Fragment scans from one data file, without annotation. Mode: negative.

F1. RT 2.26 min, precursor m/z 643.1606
mz,intensity
289.097,19
290.100,2
643.162,100

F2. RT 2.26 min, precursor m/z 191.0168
mz,intensity
133.011,27
133.026,12
135.042,6
137.021,15
143.031,6
144.921,7
146.935,6
158.975,6
161.021,9
165.037,5
174.953,15
177.016,6
178.974,10
179.032,7
179.052,7
191.017,100

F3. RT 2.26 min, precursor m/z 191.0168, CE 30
mz,intensity
59.012,7
71.012,7
85.027,100
87.006,30
93.032,23
96.861,8
102.946,10
109.027,8
111.006,51
111.042,12
127.037,23
171.027,6
173.042,13
191.017,8

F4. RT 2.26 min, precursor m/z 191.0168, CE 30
mz,intensity
58.957,4
85.027,59
87.006,37
87.923,7
93.032,11
96.857,6
102.946,67
111.006,100
111.042,5
127.037,12
129.016,7
146.895,6
146.935,16
162.891,11
173.042,5
176.008,6
191.018,12

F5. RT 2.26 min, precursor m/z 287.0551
mz,intensity
287.056,100

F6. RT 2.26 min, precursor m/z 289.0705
mz,intensity
287.056,1
289.071,100

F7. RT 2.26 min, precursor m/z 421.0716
mz,intensity
191.053,8
351.072,9
352.075,1
353.087,100
354.089,17

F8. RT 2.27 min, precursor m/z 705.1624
mz,intensity
705.164,100

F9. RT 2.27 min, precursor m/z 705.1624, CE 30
mz,intensity
96.857,99
96.864,87
191.053,78
351.070,100

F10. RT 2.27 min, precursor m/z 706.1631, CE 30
mz,intensity
72.412,75
96.859,100
191.054,67
351.069,49

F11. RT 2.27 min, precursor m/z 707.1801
mz,intensity
707.181,100

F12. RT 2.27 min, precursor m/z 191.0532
mz,intensity
191.053,100

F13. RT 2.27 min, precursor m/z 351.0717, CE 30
mz,intensity
96.861,100
133.026,70
191.053,42
215.054,54
351.071,54

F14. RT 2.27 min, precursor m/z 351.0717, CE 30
mz,intensity
72.655,100
96.856,73
96.863,100

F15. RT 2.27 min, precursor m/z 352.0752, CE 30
mz,intensity
72.500,38
96.860,100
134.030,61
352.073,78

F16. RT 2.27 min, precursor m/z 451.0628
mz,intensity
191.053,8
351.072,9
352.075,1
353.087,100
354.089,17

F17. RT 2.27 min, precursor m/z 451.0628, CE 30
mz,intensity
96.858,24
178.024,23
191.054,100
353.085,31

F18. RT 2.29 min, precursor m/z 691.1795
mz,intensity
690.179,4
691.180,100

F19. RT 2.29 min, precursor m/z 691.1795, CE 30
mz,intensity
72.594,82
96.858,100

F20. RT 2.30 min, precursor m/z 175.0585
mz,intensity
175.059,100

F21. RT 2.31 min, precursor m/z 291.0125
mz,intensity
291.013,100

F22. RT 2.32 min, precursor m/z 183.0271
mz,intensity
183.027,100

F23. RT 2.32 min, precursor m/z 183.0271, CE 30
mz,intensity
96.862,2
111.006,4
124.013,6
127.000,1
136.985,2
139.001,2
140.009,4
168.003,12
183.027,100

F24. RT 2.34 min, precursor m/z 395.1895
mz,intensity
395.190,100

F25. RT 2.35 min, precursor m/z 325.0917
mz,intensity
325.092,100

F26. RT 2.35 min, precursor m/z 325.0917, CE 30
mz,intensity
96.863,20
119.047,36
145.027,100
163.037,51

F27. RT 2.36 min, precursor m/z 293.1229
mz,intensity
293.123,100

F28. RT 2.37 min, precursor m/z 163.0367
mz,intensity
163.037,100

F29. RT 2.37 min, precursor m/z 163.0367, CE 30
mz,intensity
92.993,2
96.862,3
118.990,4
119.047,100
142.990,2
163.037,8

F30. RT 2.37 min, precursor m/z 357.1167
mz,intensity
163.037,100
164.040,8
165.037,6
167.033,3
357.117,72

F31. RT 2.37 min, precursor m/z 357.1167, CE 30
mz,intensity
72.581,18
96.862,34
195.064,100

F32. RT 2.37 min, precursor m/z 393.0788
mz,intensity
163.037,100
164.040,8
165.037,6
167.033,3
303.049,39
304.052,6
393.079,69

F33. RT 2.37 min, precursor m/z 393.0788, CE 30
mz,intensity
125.022,71
169.011,100
185.019,100

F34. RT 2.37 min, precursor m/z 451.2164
mz,intensity
163.037,36
164.040,3
165.037,2
167.033,1
303.049,14
304.052,2
425.013,9
426.017,3
427.017,1
451.217,100

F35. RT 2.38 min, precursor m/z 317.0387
mz,intensity
317.039,100

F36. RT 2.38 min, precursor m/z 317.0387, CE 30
mz,intensity
125.021,25
169.011,64
241.033,100
317.038,39

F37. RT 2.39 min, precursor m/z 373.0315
mz,intensity
337.055,14
338.057,2
373.032,100

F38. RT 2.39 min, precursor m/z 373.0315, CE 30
mz,intensity
96.856,51
96.863,100
149.058,65
233.044,43
237.039,51
337.056,94

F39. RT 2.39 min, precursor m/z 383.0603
mz,intensity
337.055,13
338.057,2
373.032,93
374.034,12
375.029,25
376.030,4
383.060,100

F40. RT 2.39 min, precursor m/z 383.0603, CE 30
mz,intensity
72.680,76
96.858,98
337.055,100

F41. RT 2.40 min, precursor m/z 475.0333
mz,intensity
355.102,85
356.104,13
357.107,2
453.039,18
454.046,100
455.049,11
475.035,81

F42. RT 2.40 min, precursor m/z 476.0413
mz,intensity
453.039,1
454.046,7
455.049,1
476.042,100

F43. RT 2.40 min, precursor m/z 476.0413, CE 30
mz,intensity
96.860,40
123.006,57
169.011,100
391.028,41
392.035,57
454.043,78

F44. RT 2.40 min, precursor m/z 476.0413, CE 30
mz,intensity
96.857,35
96.864,21
123.005,75
125.021,61
169.011,100
275.017,40
300.996,56
316.032,31
382.023,24
391.029,27
392.035,51
454.046,85

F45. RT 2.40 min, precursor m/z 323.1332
mz,intensity
323.133,100

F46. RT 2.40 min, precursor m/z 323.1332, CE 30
mz,intensity
59.012,32
71.012,20
89.022,22
96.859,22
101.022,20
323.133,100

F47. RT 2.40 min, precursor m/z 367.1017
mz,intensity
367.102,100

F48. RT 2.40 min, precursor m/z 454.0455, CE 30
mz,intensity
123.006,78
169.011,100

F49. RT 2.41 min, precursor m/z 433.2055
mz,intensity
433.206,100

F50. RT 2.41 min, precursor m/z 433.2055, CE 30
mz,intensity
72.373,100
96.857,78
96.863,75

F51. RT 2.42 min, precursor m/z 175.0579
mz,intensity
175.058,100

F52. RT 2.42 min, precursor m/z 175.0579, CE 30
mz,intensity
85.063,34
113.058,40
115.037,97
118.963,24
131.069,8
146.958,100
157.048,9
175.058,52

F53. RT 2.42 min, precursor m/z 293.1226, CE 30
mz,intensity
59.012,12
71.011,11
89.021,9
101.022,11
131.068,46
293.122,100

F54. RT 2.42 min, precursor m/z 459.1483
mz,intensity
293.123,100
294.125,8
295.125,1
303.050,5
459.148,32

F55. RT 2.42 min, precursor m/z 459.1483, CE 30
mz,intensity
72.596,45
96.860,100

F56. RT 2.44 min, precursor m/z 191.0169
mz,intensity
175.058,76
176.061,4
179.052,5
191.017,100

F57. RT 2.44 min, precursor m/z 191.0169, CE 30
mz,intensity
57.033,3
85.027,36
87.006,34
87.923,4
102.946,33
111.006,100
127.037,3
129.016,4
146.896,3
146.936,7
191.017,10

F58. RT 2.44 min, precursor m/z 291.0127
mz,intensity
291.013,100

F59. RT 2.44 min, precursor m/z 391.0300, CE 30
mz,intensity
96.862,42
125.022,49
169.011,100
306.019,40
382.021,34

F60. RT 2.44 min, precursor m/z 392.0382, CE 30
mz,intensity
96.857,61
96.864,56
169.011,80
316.032,67
392.038,100

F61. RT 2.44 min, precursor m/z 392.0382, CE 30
mz,intensity
96.862,90
169.012,85
316.031,92
392.037,100

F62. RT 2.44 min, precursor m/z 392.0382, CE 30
mz,intensity
72.211,65
96.861,100

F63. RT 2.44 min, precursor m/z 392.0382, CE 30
mz,intensity
72.384,100
96.857,71
96.863,62
